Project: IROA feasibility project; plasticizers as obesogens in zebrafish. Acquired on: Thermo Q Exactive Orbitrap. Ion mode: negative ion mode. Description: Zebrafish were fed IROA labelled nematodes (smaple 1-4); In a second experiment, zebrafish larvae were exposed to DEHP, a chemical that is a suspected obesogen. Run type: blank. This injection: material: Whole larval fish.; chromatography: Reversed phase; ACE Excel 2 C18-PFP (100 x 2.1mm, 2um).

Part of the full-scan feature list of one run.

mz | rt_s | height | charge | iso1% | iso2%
84.990 | 525 | 2.0e4 | - | - | -
187.097 | 525 | 2.0e4 | - | - | -
333.155 | 525 | 1.3e4 | - | - | -
239.054 | 526 | 1.8e4 | - | - | -
157.087 | 526 | 2.2e4 | - | - | -
317.161 | 526 | 1.7e4 | - | - | -
481.265 | 526 | 1.4e4 | - | - | -
274.070 | 527 | 1.7e4 | - | - | -
206.082 | 527 | 1.5e5 | 1 | 13 | -
88.003 | 527 | 7.0e4 | - | - | -
457.229 | 528 | 2.2e4 | 1 | 22 | -
465.244 | 528 | 2.1e4 | - | - | -
387.203 | 530 | 1.7e4 | - | - | -
347.133 | 530 | 1.6e4 | - | - | -
88.003 | 530 | 5.9e4 | - | - | -
305.161 | 530 | 2.5e4 | 1 | 17 | -
155.071 | 530 | 2.3e4 | - | - | -
185.082 | 531 | 1.6e4 | - | - | -
292.031 | 531 | 1.4e4 | - | - | -
294.028 | 531 | 1.3e4 | - | - | -
198.086 | 531 | 7.2e4 | - | - | -
199.043 | 532 | 1.8e4 | - | - | -
94.980 | 532 | 1.3e4 | - | - | -
112.989 | 532 | 2.7e4 | - | - | -
201.077 | 533 | 5.7e4 | 1 | 11 | -
200.129 | 533 | 3.4e4 | 1 | 14 | -
537.281 | 533 | 1.3e4 | - | - | -
529.262 | 533 | 1.6e4 | - | - | -
201.114 | 533 | 2.0e4 | - | - | -
259.119 | 533 | 1.5e4 | - | - | -
85.004 | 534 | 1.1e5 | - | - | -
88.003 | 534 | 6.0e4 | - | - | -
84.990 | 534 | 1.7e4 | - | - | -
135.045 | 534 | 1.6e4 | - | - | -
317.196 | 534 | 1.5e4 | - | - | -
261.135 | 534 | 8.0e4 | 1 | 14 | -
317.124 | 534 | 1.9e4 | - | - | -
437.211 | 534 | 2.3e4 | 1 | 33 | -
453.246 | 535 | 8.4e4 | 1 | 3 | -
445.227 | 535 | 7.9e4 | 1 | 26 | -
467.211 | 535 | 1.7e4 | - | - | -
452.242 | 535 | 1.6e4 | - | - | -
475.229 | 535 | 1.3e4 | - | - | -
162.019 | 535 | 5.9e4 | 1 | 11 | -
215.093 | 535 | 1.4e4 | - | - | -
231.124 | 535 | 1.4e4 | - | - | -
319.139 | 535 | 1.3e4 | - | - | -
199.026 | 536 | 2.3e4 | - | - | -
82.971 | 536 | 1.7e4 | - | - | -
317.161 | 536 | 4.1e4 | 1 | 18 | -
112.998 | 536 | 4.1e4 | - | - | -
78.958 | 536 | 1.3e4 | - | - | -
361.223 | 537 | 3.9e4 | 1 | 24 | -
112.989 | 537 | 2.5e4 | - | - | -
300.901 | 538 | 1.4e4 | - | - | -
151.040 | 540 | 2.0e4 | - | - | -
232.914 | 540 | 2.4e4 | - | - | -
273.134 | 540 | 1.3e4 | - | - | -
199.097 | 540 | 2.5e4 | - | - | -
229.108 | 540 | 2.3e4 | - | - | -
345.155 | 540 | 1.4e4 | - | - | -
78.958 | 540 | 1.3e4 | - | - | -
231.124 | 541 | 2.2e4 | - | - | -
92.007 | 541 | 6.2e4 | - | - | -
429.210 | 541 | 1.6e4 | - | - | -
361.222 | 542 | 1.3e5 | 1 | 22 | -
173.081 | 542 | 4.2e4 | 1 | 9 | -
333.154 | 542 | 2.0e4 | 1 | 10 | -
241.107 | 542 | 1.3e4 | - | - | -
305.161 | 543 | 2.0e4 | - | - | -
93.007 | 543 | 2.6e4 | - | - | -
155.071 | 544 | 1.6e4 | - | - | -
231.087 | 545 | 1.5e4 | - | - | -
78.958 | 545 | 1.4e4 | - | - | -
199.097 | 545 | 7.5e4 | 1 | 13 | -
149.024 | 546 | 2.2e4 | - | - | -
375.201 | 547 | 1.6e4 | 1 | 15 | -
93.007 | 547 | 2.3e4 | - | - | -
391.198 | 548 | 1.5e4 | 1 | 17 | -
299.112 | 548 | 1.4e4 | - | - | -
234.097 | 549 | 1.5e4 | - | - | -
242.114 | 549 | 2.9e4 | - | - | -
305.161 | 550 | 2.8e4 | 1 | 18 | -
379.196 | 550 | 1.5e4 | - | - | -
227.092 | 551 | 1.4e4 | - | - | -
363.203 | 551 | 1.9e4 | 1 | 28 | -
273.134 | 551 | 1.5e4 | - | - | -
164.035 | 551 | 1.6e4 | - | - | -
92.025 | 552 | 2.5e4 | - | - | -
241.108 | 552 | 1.8e4 | - | - | -
321.155 | 552 | 1.6e4 | - | - | -
315.146 | 552 | 1.5e4 | - | - | -
319.131 | 552 | 2.6e4 | 1 | 19 | -
93.008 | 552 | 2.8e4 | - | - | -
98.024 | 553 | 1.3e4 | - | - | -
252.137 | 553 | 1.5e4 | - | - | -
243.124 | 554 | 4.6e4 | 1 | 13 | -
253.145 | 554 | 1.7e4 | - | - | -
271.051 | 554 | 5.2e4 | 1 | 10 | -
277.066 | 554 | 3.7e4 | 1 | 16 | -
90.999 | 554 | 1.9e4 | - | - | -
125.097 | 554 | 1.9e4 | - | - | -
347.123 | 554 | 4.3e4 | 1 | 21 | -
112.989 | 554 | 3.0e4 | - | - | -
339.036 | 554 | 1.4e4 | - | - | -
78.958 | 554 | 1.3e4 | - | - | -
92.007 | 555 | 6.3e4 | - | - | -
129.976 | 555 | 4.8e4 | - | - | -
361.139 | 555 | 3.6e4 | 1 | 23 | -
239.092 | 555 | 1.4e4 | - | - | -
163.116 | 556 | 2.4e4 | - | - | -
315.146 | 558 | 1.4e4 | 1 | 12 | -
171.103 | 558 | 4.3e4 | 1 | 10 | -
179.035 | 558 | 1.7e4 | - | - | -
229.108 | 558 | 1.5e4 | - | - | -
145.087 | 559 | 4.1e4 | 1 | 11 | -
446.907 | 559 | 2.0e4 | - | - | -
259.118 | 560 | 6.6e4 | 1 | 16 | -
206.033 | 561 | 1.3e4 | - | - | -
249.031 | 561 | 2.0e4 | - | - | -
92.025 | 561 | 2.5e4 | - | - | -
273.134 | 561 | 1.4e4 | - | - | -
85.004 | 563 | 8.9e4 | - | - | -
199.097 | 563 | 2.9e4 | - | - | -
243.124 | 563 | 2.2e4 | - | - | -
310.930 | 564 | 5.6e4 | - | - | -
94.980 | 564 | 1.3e4 | - | - | -
229.144 | 564 | 1.6e4 | - | - | -
315.146 | 565 | 1.3e4 | - | - | -
112.998 | 565 | 4.3e4 | - | - | -
236.097 | 565 | 2.3e4 | - | - | -
215.093 | 566 | 7.5e4 | 1 | 12 | -
92.928 | 566 | 1.6e4 | - | - | -
283.080 | 566 | 1.3e4 | - | - | -
228.994 | 567 | 4.5e4 | - | - | -
114.990 | 568 | 2.7e4 | - | - | -
112.989 | 568 | 2.9e4 | - | - | -
239.092 | 568 | 1.8e4 | - | - | -
214.144 | 569 | 1.0e5 | 1 | 10 | -
169.087 | 569 | 1.7e4 | - | - | -
83.036 | 569 | 1.5e4 | - | - | -
82.971 | 569 | 1.5e4 | - | - | -
343.213 | 569 | 4.3e4 | 1 | 24 | -
227.092 | 570 | 7.1e4 | 1 | 11 | -
257.102 | 571 | 2.7e4 | 1 | 17 | -
88.003 | 571 | 3.0e4 | - | - | -
83.024 | 571 | 9.1e4 | - | - | -
88.988 | 572 | 7.9e4 | 1 | 3 | -
221.082 | 573 | 2.1e4 | - | - | -
201.114 | 574 | 2.9e4 | - | - | -
119.947 | 575 | 2.5e4 | - | - | -
243.124 | 575 | 4.3e4 | 1 | 12 | -
104.953 | 576 | 4.9e4 | - | - | -
375.166 | 577 | 1.4e4 | - | - | -
471.148 | 577 | 1.9e4 | 1 | 26 | -
92.007 | 578 | 5.9e4 | - | - | -
96.960 | 579 | 2.9e4 | - | - | -
273.134 | 579 | 2.9e4 | 1 | 18 | -
452.921 | 579 | 1.3e4 | - | - | -
170.944 | 579 | 1.9e4 | - | - | -
213.113 | 579 | 1.5e4 | - | - | -
343.213 | 579 | 1.9e4 | - | - | -
90.999 | 581 | 2.0e4 | - | - | -
167.130 | 582 | 9.0e4 | - | - | -
159.103 | 582 | 6.0e4 | 1 | 10 | -
245.103 | 582 | 1.7e4 | - | - | -
199.097 | 582 | 1.5e4 | - | - | -
237.113 | 583 | 4.6e4 | 1 | 14 | -
189.113 | 583 | 2.3e4 | - | - | -
145.052 | 583 | 2.8e4 | - | - | -
229.144 | 583 | 1.3e4 | - | - | -
85.004 | 583 | 7.2e4 | - | - | -
171.103 | 583 | 4.0e4 | - | - | -
88.988 | 583 | 1.0e5 | - | - | -
92.928 | 584 | 1.5e4 | - | - | -
257.139 | 584 | 5.5e4 | 1 | 13 | -
153.075 | 584 | 5.4e4 | - | - | -
193.090 | 585 | 2.1e4 | - | - | -
378.919 | 585 | 3.3e4 | - | - | -
289.130 | 585 | 1.8e4 | - | - | -
316.947 | 585 | 3.8e4 | - | - | -
309.100 | 587 | 1.6e4 | - | - | -
273.134 | 588 | 3.8e4 | 1 | 15 | -
384.936 | 589 | 1.8e4 | - | - | -
245.139 | 589 | 3.5e4 | 1 | 12 | -
238.931 | 589 | 2.1e4 | - | - | -
90.999 | 590 | 1.9e4 | - | - | -
213.113 | 590 | 1.7e4 | - | - | -
231.931 | 590 | 1.5e4 | - | - | -
514.894 | 591 | 1.3e4 | - | - | -
85.004 | 592 | 6.4e4 | - | - | -
306.919 | 592 | 1.9e4 | - | - | -
223.094 | 592 | 6.0e4 | 1 | 13 | -
257.139 | 592 | 3.1e4 | 1 | 17 | -
146.966 | 593 | 1.6e4 | - | - | -
102.956 | 593 | 1.3e5 | - | - | -
92.007 | 594 | 6.3e4 | - | - | -
187.134 | 594 | 2.0e4 | - | - | -
140.986 | 594 | 4.5e4 | - | - | -
245.140 | 595 | 1.4e4 | - | - | -
248.960 | 595 | 7.5e4 | - | - | -
151.040 | 595 | 2.3e4 | - | - | -
258.916 | 595 | 1.4e4 | - | - | -
97.059 | 597 | 2.4e4 | - | - | -
305.088 | 597 | 1.1e5 | 1 | 14 | -
226.027 | 597 | 7.9e4 | 1 | 8 | -
199.008 | 597 | 4.1e4 | 1 | 7 | 37
112.989 | 597 | 2.9e4 | - | - | -
343.213 | 597 | 2.9e4 | - | - | -
271.008 | 597 | 1.5e4 | - | - | -
253.108 | 597 | 1.5e4 | - | - | -
277.024 | 597 | 3.6e4 | 1 | 7 | -
304.082 | 597 | 1.6e4 | - | - | -
208.031 | 598 | 1.4e4 | - | - | -
415.112 | 598 | 2.2e4 | - | - | -
93.008 | 599 | 2.9e4 | - | - | -
83.024 | 599 | 8.0e4 | - | - | -
113.989 | 599 | 5.8e4 | - | - | -
96.960 | 599 | 3.4e4 | - | - | -
180.973 | 599 | 1.4e5 | - | - | -
137.024 | 599 | 9.8e4 | - | - | -
158.978 | 599 | 8.0e4 | - | - | -
241.107 | 599 | 3.5e4 | - | - | -
92.025 | 599 | 2.6e4 | - | - | -
273.134 | 599 | 2.2e4 | - | - | -
82.971 | 599 | 1.5e4 | - | - | -
196.025 | 599 | 1.4e4 | - | - | -
182.989 | 599 | 1.3e5 | - | - | -
88.988 | 599 | 7.6e4 | - | - | -
444.159 | 599 | 3.9e4 | - | - | -
155.071 | 599 | 3.2e4 | - | - | -
150.002 | 599 | 2.1e4 | - | - | -
116.025 | 599 | 1.8e4 | - | - | -
340.074 | 600 | 6.8e4 | - | - | -
484.081 | 600 | 2.7e4 | - | - | -
406.065 | 600 | 2.4e4 | - | - | -
144.992 | 600 | 1.8e4 | - | - | -
478.063 | 600 | 5.7e4 | - | - | -
162.839 | 600 | 5.0e4 | - | - | -
206.353 | 600 | 1.3e5 | - | - | -
205.733 | 600 | 9.9e4 | - | - | -
280.607 | 600 | 8.1e4 | - | - | -
160.842 | 600 | 4.7e4 | - | - | -
405.992 | 600 | 3.4e4 | - | - | -
426.049 | 600 | 1.8e4 | - | - | -
215.009 | 600 | 3.9e4 | - | - | -
645.199 | 600 | 1.2e5 | - | - | -
365.097 | 600 | 1.1e5 | - | - | -
98.995 | 600 | 2.4e4 | - | - | -
411.080 | 601 | 6.4e4 | - | - | -
400.078 | 601 | 5.2e4 | - | - | -
646.202 | 601 | 4.5e4 | - | - | -
134.061 | 601 | 2.3e4 | - | - | -
245.056 | 601 | 2.2e4 | - | - | -
326.125 | 601 | 8.2e4 | - | - | -
651.217 | 601 | 7.4e4 | - | - | -
599.201 | 601 | 5.6e4 | - | - | -
160.842 | 601 | 6.3e4 | - | - | -
364.163 | 601 | 4.5e4 | - | - | -
279.624 | 601 | 2.4e4 | - | - | -
164.836 | 601 | 1.9e4 | - | - | -
88.988 | 602 | 1.1e5 | - | - | -
106.041 | 602 | 7.5e4 | - | - | -
112.999 | 602 | 5.0e4 | - | - | -
478.063 | 602 | 6.3e4 | - | - | -
376.106 | 602 | 3.2e4 | - | - | -
173.118 | 602 | 6.2e4 | - | - | -
484.082 | 602 | 3.2e4 | - | - | -
406.065 | 602 | 2.5e4 | - | - | -
176.936 | 602 | 2.3e4 | - | - | -
231.931 | 602 | 1.9e4 | - | - | -
546.051 | 602 | 1.3e4 | - | - | -
126.881 | 602 | 1.3e4 | - | - | -
319.130 | 603 | 1.2e5 | 1 | 19 | -
92.007 | 603 | 7.3e4 | - | - | -
209.036 | 603 | 3.0e4 | - | - | -
243.160 | 603 | 2.1e4 | - | - | -
109.041 | 603 | 1.9e4 | - | - | -
228.994 | 603 | 1.8e4 | - | - | -
88.003 | 603 | 1.8e4 | - | - | -
82.971 | 603 | 1.6e4 | - | - | -
167.108 | 603 | 1.3e4 | - | - | -
180.973 | 603 | 1.4e5 | 1 | 4 | -
85.004 | 603 | 8.0e4 | - | - | -
158.978 | 603 | 7.0e4 | - | - | -
146.961 | 603 | 7.0e4 | - | - | -
171.103 | 603 | 6.7e4 | 1 | 11 | -
175.959 | 603 | 5.8e4 | - | - | -
178.949 | 603 | 4.0e4 | - | - | -
166.924 | 603 | 3.7e4 | - | - | -
119.947 | 603 | 2.9e4 | - | - | -
87.008 | 603 | 2.4e4 | - | - | -
176.960 | 603 | 2.3e4 | - | - | -
211.098 | 603 | 2.1e4 | - | - | -
127.015 | 603 | 2.0e4 | - | - | -
83.036 | 603 | 1.6e4 | - | - | -
198.936 | 603 | 1.6e4 | - | - | -
130.041 | 603 | 1.4e4 | - | - | -
226.027 | 603 | 1.3e4 | - | - | -
164.927 | 603 | 1.2e5 | - | - | -
129.976 | 603 | 6.3e4 | - | - | -
164.957 | 603 | 3.9e4 | - | - | -
186.041 | 603 | 3.1e4 | - | - | -
112.989 | 603 | 3.0e4 | - | - | -
197.963 | 603 | 2.5e4 | - | - | -
260.113 | 604 | 3.6e4 | 1 | 16 | -
347.244 | 604 | 4.5e4 | 1 | 21 | -
92.928 | 604 | 1.5e4 | - | - | -
361.140 | 606 | 9.1e4 | 1 | 23 | -
90.998 | 608 | 1.8e4 | - | - | -
304.914 | 608 | 3.3e4 | - | - | -
143.035 | 608 | 3.3e4 | - | - | -
260.113 | 608 | 2.0e4 | - | - | -
257.139 | 609 | 2.4e4 | - | - | -
186.041 | 609 | 2.1e4 | - | - | -
251.096 | 610 | 3.4e4 | 1 | 13 | -
92.025 | 610 | 2.9e4 | - | - | -
232.914 | 610 | 2.0e4 | - | - | -
310.930 | 612 | 5.0e4 | - | - | -
533.130 | 613 | 1.5e4 | 1 | 29 | -
187.097 | 614 | 1.4e4 | - | - | -
215.129 | 614 | 8.4e4 | 1 | 13 | -
88.988 | 614 | 4.5e4 | - | - | -
181.087 | 614 | 1.6e4 | - | - | -
347.243 | 615 | 3.5e4 | 1 | 19 | -
239.093 | 615 | 2.1e4 | - | - | -
92.025 | 615 | 3.0e4 | - | - | -
378.919 | 616 | 3.4e4 | - | - | -
155.071 | 616 | 1.7e4 | - | - | -
138.019 | 617 | 1.2e5 | 1 | 6 | -
213.113 | 617 | 1.6e4 | - | - | -
112.999 | 618 | 4.6e4 | - | - | -
319.130 | 618 | 3.1e4 | - | - | -
180.030 | 618 | 1.7e4 | - | - | -
258.916 | 618 | 1.4e4 | - | - | -
264.012 | 618 | 3.2e4 | 1 | 8 | -
112.989 | 618 | 3.0e4 | - | - | -
281.002 | 619 | 1.3e4 | - | - | -
215.129 | 619 | 2.0e4 | 1 | 13 | -
243.123 | 619 | 1.5e4 | - | - | -
294.843 | 620 | 2.8e4 | - | - | -
292.845 | 620 | 1.5e4 | - | - | -
273.171 | 620 | 1.6e4 | - | - | -
225.113 | 622 | 1.6e4 | - | - | -
83.036 | 622 | 1.5e4 | - | - | -
112.999 | 623 | 4.0e4 | - | - | -
375.166 | 623 | 1.4e5 | 1 | 23 | 5
443.154 | 623 | 1.4e4 | 1 | 41 | -
449.277 | 624 | 3.3e4 | 1 | 24 | -
283.119 | 625 | 2.0e4 | - | - | -
211.098 | 626 | 4.6e4 | 1 | 18 | -
112.989 | 626 | 2.7e4 | - | - | -
92.025 | 627 | 3.3e4 | - | - | -
237.111 | 627 | 3.9e4 | 1 | 13 | -
449.277 | 629 | 1.2e5 | 1 | 24 | 5
439.247 | 629 | 2.5e4 | 1 | 32 | 35
287.149 | 629 | 3.3e4 | 1 | 22 | -
227.129 | 629 | 1.8e4 | - | - | -
112.989 | 630 | 2.3e4 | - | - | -
171.103 | 630 | 2.8e4 | - | - | -
102.949 | 630 | 1.6e4 | - | - | -
363.120 | 632 | 3.5e4 | 1 | 24 | -
92.025 | 632 | 3.4e4 | - | - | -
329.233 | 633 | 2.0e4 | - | - | -
181.087 | 633 | 1.4e5 | 1 | 11 | -
90.999 | 633 | 2.0e4 | - | - | -
173.118 | 634 | 4.6e4 | 1 | 12 | -
92.025 | 634 | 3.1e4 | - | - | -
255.160 | 634 | 1.4e4 | - | - | -
153.007 | 634 | 1.5e4 | - | - | -
85.004 | 634 | 7.4e4 | - | - | -
378.151 | 634 | 1.6e4 | - | - | -
372.135 | 634 | 1.4e4 | - | - | -
310.163 | 635 | 9.7e4 | 1 | 15 | -
135.971 | 635 | 3.2e4 | - | - | -
93.008 | 635 | 2.8e4 | - | - | -
278.152 | 635 | 1.9e4 | - | - | -
300.135 | 635 | 1.4e4 | - | - | -
92.025 | 635 | 3.0e4 | - | - | -
449.277 | 636 | 1.1e5 | 1 | 30 | 4
112.998 | 636 | 4.1e4 | - | - | -
335.124 | 636 | 3.7e4 | 1 | 17 | -
439.247 | 636 | 2.7e4 | 1 | 25 | 38
210.040 | 637 | 4.1e4 | 1 | 6 | -
248.960 | 637 | 8.9e4 | - | - | -
85.004 | 638 | 6.7e4 | - | - | -
169.087 | 639 | 3.9e4 | 1 | 14 | -
335.124 | 641 | 6.1e4 | 1 | 19 | -
271.154 | 641 | 1.6e4 | 1 | 11 | -
92.025 | 641 | 3.3e4 | - | - | -
238.931 | 642 | 2.5e4 | - | - | -
90.998 | 642 | 2.0e4 | - | - | -
446.907 | 642 | 1.8e4 | - | - | -
403.197 | 643 | 2.2e4 | 1 | 35 | -
384.935 | 644 | 2.4e4 | - | - | -
514.894 | 644 | 1.5e4 | - | - | -
227.129 | 645 | 1.8e4 | - | - | -
92.928 | 645 | 1.5e4 | - | - | -
104.953 | 645 | 5.3e4 | - | - | -
92.025 | 645 | 3.4e4 | - | - | -
